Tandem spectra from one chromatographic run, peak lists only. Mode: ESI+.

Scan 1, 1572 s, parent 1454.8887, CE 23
171.145:805 300.035:787 313.277:779 468.704:975 522.197:829 908.804:790 1080.105:787 1209.769:936 1242.269:999 1369.225:906

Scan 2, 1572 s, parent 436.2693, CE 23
89.985:834 158.854:881 314.070:999 359.431:843

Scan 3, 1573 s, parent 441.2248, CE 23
53.911:46 195.243:33 309.767:40 322.064:37 441.225:999

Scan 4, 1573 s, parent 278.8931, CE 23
60.019:806 68.892:999 95.077:787 169.808:753 174.085:915 184.807:830

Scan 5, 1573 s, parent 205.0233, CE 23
88.978:135 98.001:97 205.023:999

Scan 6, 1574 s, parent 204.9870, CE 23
88.978:205 134.002:118 204.987:999

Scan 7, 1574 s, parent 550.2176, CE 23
145.014:554 202.066:999 284.976:528 341.342:546 348.833:510 397.202:490 421.360:446

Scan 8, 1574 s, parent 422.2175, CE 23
118.000:998 175.165:999 186.240:945 316.161:878 326.707:849 391.012:986

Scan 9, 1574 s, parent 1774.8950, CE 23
193.875:856 338.194:708 484.826:897 524.750:757 860.015:911 882.716:850 1343.316:999

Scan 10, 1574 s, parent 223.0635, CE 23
79.886:145 91.881:171 124.053:162 170.090:203 223.063:999

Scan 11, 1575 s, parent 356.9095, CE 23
204.195:956 216.754:859 260.313:990 323.944:999

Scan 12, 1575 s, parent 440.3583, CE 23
60.682:954 67.041:999 67.262:929 120.665:922 130.571:944 184.693:979 236.908:925 375.186:927

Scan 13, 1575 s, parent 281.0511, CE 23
79.011:407 231.964:455 269.883:377 281.051:999

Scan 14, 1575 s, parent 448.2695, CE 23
51.033:743 82.011:882 157.184:799 218.207:782 264.028:999

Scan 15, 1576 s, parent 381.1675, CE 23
88.978:57 126.080:56 133.981:53 153.148:50 239.046:55 289.844:56 310.248:63 357.762:63 366.270:57 381.167:999

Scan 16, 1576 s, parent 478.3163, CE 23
71.550:966 71.852:834 115.074:809 120.317:830 125.285:787 133.253:823 138.989:999 175.773:839 440.155:959

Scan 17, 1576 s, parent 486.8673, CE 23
54.025:999 100.050:899 201.826:844 252.801:992

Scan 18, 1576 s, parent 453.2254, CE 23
157.104:204 201.902:217 337.847:202 351.788:223 440.783:198 453.224:999

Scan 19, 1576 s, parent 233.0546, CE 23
80.085:165 132.148:156 230.028:178 233.055:999

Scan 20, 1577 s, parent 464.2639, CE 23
78.056:846 91.959:884 94.881:876 127.882:865 127.992:966 172.820:864 174.821:857 263.174:903 276.064:849 382.869:999

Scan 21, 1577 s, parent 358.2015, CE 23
99.082:905 101.018:900 117.865:881 140.058:951 150.181:799 187.147:930 237.934:965 247.311:859 358.200:999

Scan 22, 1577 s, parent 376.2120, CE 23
50.777:850 54.664:966 90.305:926 90.465:999 94.332:960 232.826:963

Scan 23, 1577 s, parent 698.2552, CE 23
115.035:467 129.149:487 175.004:499 197.146:490 220.167:459 221.085:681 239.095:581 295.103:999 369.122:754 648.639:579

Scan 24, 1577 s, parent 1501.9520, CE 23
182.985:836 244.690:854 463.887:849 556.219:845 615.351:817 1008.230:885 1029.173:918 1047.677:833 1067.507:999 1181.399:836

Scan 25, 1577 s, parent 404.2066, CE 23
76.974:858 177.114:818 299.188:812 356.273:999 356.795:931

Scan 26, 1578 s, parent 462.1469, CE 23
129.140:729 173.829:750 183.882:730 183.892:999 231.783:755 385.357:758

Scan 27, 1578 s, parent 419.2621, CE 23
53.057:821 70.062:827 117.981:810 126.861:741 216.882:739 282.904:999 311.805:772

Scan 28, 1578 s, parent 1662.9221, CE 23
166.524:969 332.329:821 394.391:999 498.727:867 943.365:853 999.308:879 1006.946:845 1462.764:871

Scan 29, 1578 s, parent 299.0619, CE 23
50.008:481 65.965:560 106.864:577 181.009:574 195.850:709 202.066:999 228.935:680

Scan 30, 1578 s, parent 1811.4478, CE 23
151.377:760 309.482:867 325.431:873 517.535:980 532.122:851 679.379:830 886.973:999 1012.776:962 1055.265:902 1709.135:983

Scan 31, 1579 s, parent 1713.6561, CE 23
1045.879:730 1358.280:999 1376.168:792 1638.321:753

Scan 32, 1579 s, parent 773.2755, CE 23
85.115:947 88.978:999 158.867:828 239.304:880 304.970:860 371.676:954 395.112:925

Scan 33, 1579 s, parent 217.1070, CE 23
51.030:139 52.042:145 75.081:140 217.107:999

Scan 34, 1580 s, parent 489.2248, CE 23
126.079:45 218.904:42 291.850:46 489.225:999

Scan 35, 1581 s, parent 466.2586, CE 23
77.312:870 93.833:863 100.964:909 111.166:871 130.257:875 144.459:918 164.242:924 194.828:918 222.520:880 418.657:999

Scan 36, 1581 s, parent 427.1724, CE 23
127.025:103 215.015:91 256.024:116 330.023:105 338.935:97 358.391:100 427.173:999

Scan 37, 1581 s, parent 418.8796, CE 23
92.122:850 121.864:745 128.074:982 128.080:839 145.980:868 169.216:999 235.291:934 278.337:929 284.948:959 322.033:843

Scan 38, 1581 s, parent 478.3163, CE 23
196.950:638 202.066:999 296.056:536 443.905:562

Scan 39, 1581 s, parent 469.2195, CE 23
76.947:201 105.869:221 167.869:194 375.653:220 435.942:221 438.233:212 469.219:999

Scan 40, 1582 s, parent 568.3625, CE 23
64.075:836 98.862:919 146.826:810 332.363:868 348.825:937 388.363:827 430.078:999 445.443:815 542.765:886

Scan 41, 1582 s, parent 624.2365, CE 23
213.820:882 221.084:999 225.042:814 239.095:965 253.245:842 260.928:934 294.222:897 295.104:993 347.246:917 611.039:819

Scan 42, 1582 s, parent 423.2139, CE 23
108.972:50 391.376:56 423.214:999

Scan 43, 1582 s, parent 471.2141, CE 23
65.919:145 189.988:110 202.066:192 257.896:111 471.214:999

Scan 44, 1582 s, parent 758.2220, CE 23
149.045:133 221.085:155 239.095:229 281.051:302 299.062:999 355.070:459 359.029:346 415.037:431 429.089:582 503.107:526

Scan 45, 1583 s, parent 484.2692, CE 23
67.086:236 71.922:191 72.902:218 157.908:201 172.811:187 232.955:246 484.275:999

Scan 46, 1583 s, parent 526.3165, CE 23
63.812:999 71.666:763 74.611:971 159.964:962 162.376:810 189.089:826 281.042:899

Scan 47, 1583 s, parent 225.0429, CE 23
71.084:227 98.104:206 103.870:183 149.129:183 225.043:999

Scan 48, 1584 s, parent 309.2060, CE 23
106.143:589 120.021:594 120.991:623 231.014:569 290.237:679 309.205:999

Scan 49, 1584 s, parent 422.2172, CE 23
108.936:999 164.872:915 174.957:875 316.692:806 365.882:817 377.861:850

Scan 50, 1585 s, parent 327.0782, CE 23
67.091:141 181.844:124 202.089:235 327.079:999

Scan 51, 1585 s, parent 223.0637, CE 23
146.918:85 166.199:79 223.063:999

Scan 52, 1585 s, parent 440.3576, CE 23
50.928:855 63.955:847 68.091:862 69.984:999 362.855:863 400.322:806

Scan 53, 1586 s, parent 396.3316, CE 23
114.084:451 147.011:596 202.089:999 237.758:500 258.714:463 269.065:469 377.104:463

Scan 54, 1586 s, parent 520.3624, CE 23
72.055:921 104.052:814 119.875:999 133.086:888 198.988:899 359.755:925 493.746:977

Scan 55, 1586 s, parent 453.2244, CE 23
102.871:104 356.919:104 377.733:101 418.932:110 453.224:999

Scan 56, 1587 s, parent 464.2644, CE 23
78.889:913 100.915:999 136.902:819 166.864:800 343.032:804 409.757:883

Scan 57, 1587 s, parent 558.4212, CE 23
139.952:999 545.058:891

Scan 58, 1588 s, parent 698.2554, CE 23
202.066:790 221.085:999 239.094:487 279.007:402 295.104:726 296.283:447 296.304:405 299.063:423 338.706:430 369.123:635

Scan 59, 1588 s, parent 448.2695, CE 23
77.056:582 147.175:577 202.066:999 318.837:556 395.383:648

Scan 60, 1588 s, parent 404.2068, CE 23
113.887:778 152.111:939 175.845:896 184.034:887 228.917:851 311.151:999

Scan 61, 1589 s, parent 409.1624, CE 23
53.727:79 54.133:73 55.453:75 67.355:81 77.300:72 100.400:85 121.137:84 137.611:79 269.685:80 409.162:999

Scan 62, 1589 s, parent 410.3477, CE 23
118.999:895 140.143:727 202.066:999 285.315:819 297.168:800

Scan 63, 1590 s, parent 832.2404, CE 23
158.881:89 202.089:146 221.085:103 239.095:157 281.053:158 299.063:308 355.070:999 390.001:91 415.037:116 429.092:118

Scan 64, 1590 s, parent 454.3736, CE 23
89.026:730 89.060:999 160.820:698 170.075:795 268.708:817

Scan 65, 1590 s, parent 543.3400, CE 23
59.945:712 89.060:999 159.816:957 230.908:854 307.731:840

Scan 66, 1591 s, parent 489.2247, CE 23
57.064:16 95.094:15 231.185:15 312.666:16 329.886:15 418.358:17 418.997:31 489.225:999

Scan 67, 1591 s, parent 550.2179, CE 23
62.959:861 88.978:949 138.911:850 202.046:859 212.960:923 217.161:884 284.797:837 401.467:999

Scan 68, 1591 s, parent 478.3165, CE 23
70.941:992 104.918:780 149.849:855 203.839:995 338.874:999 444.817:803

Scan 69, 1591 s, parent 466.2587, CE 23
202.066:815 202.089:999 225.901:550

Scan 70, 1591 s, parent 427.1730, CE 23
114.107:69 115.912:75 184.129:72 215.143:67 227.846:73 427.172:999

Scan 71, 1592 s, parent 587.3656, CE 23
107.990:429 133.086:999 134.089:408 156.049:444 202.089:704 225.984:391 273.910:425 318.985:407 419.303:448 478.470:367

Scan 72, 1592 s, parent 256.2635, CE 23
256.184:7 256.263:999

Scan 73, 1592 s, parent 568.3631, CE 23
77.936:859 112.125:999 181.108:855 198.798:865 405.440:961

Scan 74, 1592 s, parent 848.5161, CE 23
89.060:761 92.979:431 133.086:999 167.838:420 230.927:444 367.728:449 724.569:496 736.758:437

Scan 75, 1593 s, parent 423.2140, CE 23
73.042:18 89.060:23 106.067:20 111.001:19 174.930:21 190.982:20 316.766:20 423.214:999

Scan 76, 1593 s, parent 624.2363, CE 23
80.104:648 189.991:641 193.048:662 271.869:600 295.102:999 538.953:610

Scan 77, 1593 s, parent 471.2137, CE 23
51.970:45 187.102:45 215.753:40 218.790:58 246.144:44 263.812:43 345.838:49 471.215:999

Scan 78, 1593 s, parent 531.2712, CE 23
57.063:47 79.061:42 229.851:43 344.971:40 424.893:42 513.509:41 531.272:999

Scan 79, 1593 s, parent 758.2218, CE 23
167.056:153 221.085:209 239.095:177 281.051:310 299.062:999 355.070:422 359.028:403 415.037:415 429.089:612 503.107:691

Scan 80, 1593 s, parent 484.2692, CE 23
89.060:153 133.086:110 211.888:75 263.854:67 327.201:81 344.339:78 375.825:74 437.991:67 467.357:200 484.274:999

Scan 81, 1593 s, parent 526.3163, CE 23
133.086:442 185.978:223 202.066:416 327.201:999 332.037:243 430.875:273

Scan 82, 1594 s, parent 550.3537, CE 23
58.860:930 74.546:967 76.578:828 93.395:930 116.309:999 181.697:799 186.066:809 188.370:846 329.415:886 500.868:895

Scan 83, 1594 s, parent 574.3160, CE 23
171.200:697 190.184:658 191.087:685 220.831:999 320.197:733

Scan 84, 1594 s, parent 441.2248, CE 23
70.958:13 76.022:12 90.985:12 134.114:13 177.786:13 238.889:14 441.224:999

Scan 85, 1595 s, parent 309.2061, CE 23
68.935:536 125.968:616 204.960:621 221.117:750 309.205:999

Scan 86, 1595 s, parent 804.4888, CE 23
89.060:410 105.070:631 133.086:999 208.183:318 225.127:402 520.671:371 613.811:380 666.607:344 694.236:362 786.647:392

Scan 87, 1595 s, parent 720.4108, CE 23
140.893:933 171.163:948 285.947:999 598.802:923 633.923:982 690.901:977

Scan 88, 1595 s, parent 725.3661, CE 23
132.048:43 142.175:49 165.847:48 188.903:52 355.877:55 557.655:48 583.876:50 725.365:999

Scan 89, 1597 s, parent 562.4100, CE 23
274.695:778 343.253:999 428.502:948 510.200:828 540.985:923

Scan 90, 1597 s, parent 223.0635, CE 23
51.022:98 74.919:92 97.865:90 113.843:95 223.064:999

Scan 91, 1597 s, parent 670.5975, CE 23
91.010:999 148.040:751 288.833:809 307.746:918 448.242:935 559.043:852

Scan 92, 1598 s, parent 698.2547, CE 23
213.030:342 221.085:537 239.095:542 295.103:999 299.062:418 369.122:911 371.823:373 472.439:430 571.996:422 664.312:400

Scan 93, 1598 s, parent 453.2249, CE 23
58.041:56 92.980:57 99.900:51 174.077:51 287.824:56 293.691:48 304.249:63 385.178:104 446.314:54 453.224:999

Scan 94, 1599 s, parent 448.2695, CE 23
105.001:899 200.903:891 201.831:999 274.234:931

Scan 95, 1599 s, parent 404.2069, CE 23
59.030:793 86.102:925 162.912:765 330.146:912 404.211:999

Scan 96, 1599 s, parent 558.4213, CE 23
89.060:999 133.086:500 178.200:392 184.844:411 339.073:391 464.813:397 536.799:501 541.392:669

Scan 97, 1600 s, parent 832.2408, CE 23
202.089:157 239.096:106 277.795:84 281.051:134 299.062:259 355.070:999 359.029:103 415.037:128 415.497:86 429.089:165

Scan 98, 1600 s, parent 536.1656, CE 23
61.922:267 95.099:230 155.890:230 225.871:223 243.182:219 281.051:228 299.061:999 415.038:456 441.886:238 503.108:315

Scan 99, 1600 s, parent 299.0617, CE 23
194.874:193 225.128:999 281.051:217 299.062:710

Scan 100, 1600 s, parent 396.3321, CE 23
103.000:719 346.766:723 378.337:999

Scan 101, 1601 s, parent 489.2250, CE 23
61.970:28 63.045:23 264.031:26 489.226:999

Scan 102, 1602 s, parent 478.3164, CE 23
52.814:841 67.625:940 76.550:926 79.479:939 91.372:879 157.546:937 173.101:874 189.007:947 265.347:999 320.550:967

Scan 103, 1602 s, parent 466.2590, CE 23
66.994:430 79.943:533 202.066:999 265.924:515

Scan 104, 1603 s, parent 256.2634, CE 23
256.263:999

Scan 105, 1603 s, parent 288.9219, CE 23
90.977:897 171.014:363 220.935:999 239.113:459 256.263:483

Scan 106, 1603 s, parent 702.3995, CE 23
89.060:493 122.855:332 133.086:999 144.184:396 146.190:329 268.715:335 325.178:370 503.306:731 547.068:351

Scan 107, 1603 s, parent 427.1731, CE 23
55.039:77 201.022:66 299.260:71 340.855:77 427.174:999

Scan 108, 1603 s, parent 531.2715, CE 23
77.084:44 219.176:40 228.219:47 307.351:38 477.244:47 487.421:41 531.271:999

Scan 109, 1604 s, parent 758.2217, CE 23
167.056:84 221.085:129 239.095:202 281.051:309 299.062:999 355.070:329 359.030:282 415.037:363 429.089:574 503.107:531

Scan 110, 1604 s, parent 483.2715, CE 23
58.032:331 85.101:391 89.060:871 133.086:804 185.065:399 202.066:821 266.932:369 273.244:362 467.359:999

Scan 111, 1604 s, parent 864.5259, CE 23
93.060:399 105.070:999 133.086:880 202.089:838 298.939:445 329.191:573 367.087:421 406.066:453

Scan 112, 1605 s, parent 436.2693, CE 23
83.062:748 92.866:999 100.977:787 104.114:991 119.847:780 228.854:889 298.688:767 353.008:862

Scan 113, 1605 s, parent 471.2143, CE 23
66.915:46 104.926:48 150.164:54 159.844:44 202.066:79 278.133:53 471.214:999

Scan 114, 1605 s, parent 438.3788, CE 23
54.899:487 118.049:473 146.156:485 155.166:402 162.881:501 170.108:458 174.784:487 239.148:999 292.102:421 328.948:526

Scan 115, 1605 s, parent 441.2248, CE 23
53.923:13 89.962:14 142.054:13 235.831:18 263.804:13 395.896:16 398.056:15 441.224:999

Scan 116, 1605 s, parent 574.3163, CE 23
101.197:828 273.543:999 444.801:901

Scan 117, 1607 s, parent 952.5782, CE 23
133.086:999 157.879:295 163.067:285 255.099:287 278.140:268 329.191:329 350.200:328 351.315:281 376.164:306

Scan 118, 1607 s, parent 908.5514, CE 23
105.070:585 133.086:999 177.112:542 313.085:345 329.190:400 355.070:365 422.087:368 431.090:388 594.592:335 908.548:430

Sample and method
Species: Homo sapiens
MS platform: Thermo Orbitrap Exploris 240
Preparation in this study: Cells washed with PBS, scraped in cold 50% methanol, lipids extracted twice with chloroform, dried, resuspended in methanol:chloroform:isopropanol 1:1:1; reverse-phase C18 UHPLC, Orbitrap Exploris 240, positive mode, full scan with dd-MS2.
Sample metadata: material: cultured fibroblast cells; strain: HFF-hTERT fibroblasts; treatment: HCMV infection (TB40/E-GFP); time: 48 hours post infection
Project: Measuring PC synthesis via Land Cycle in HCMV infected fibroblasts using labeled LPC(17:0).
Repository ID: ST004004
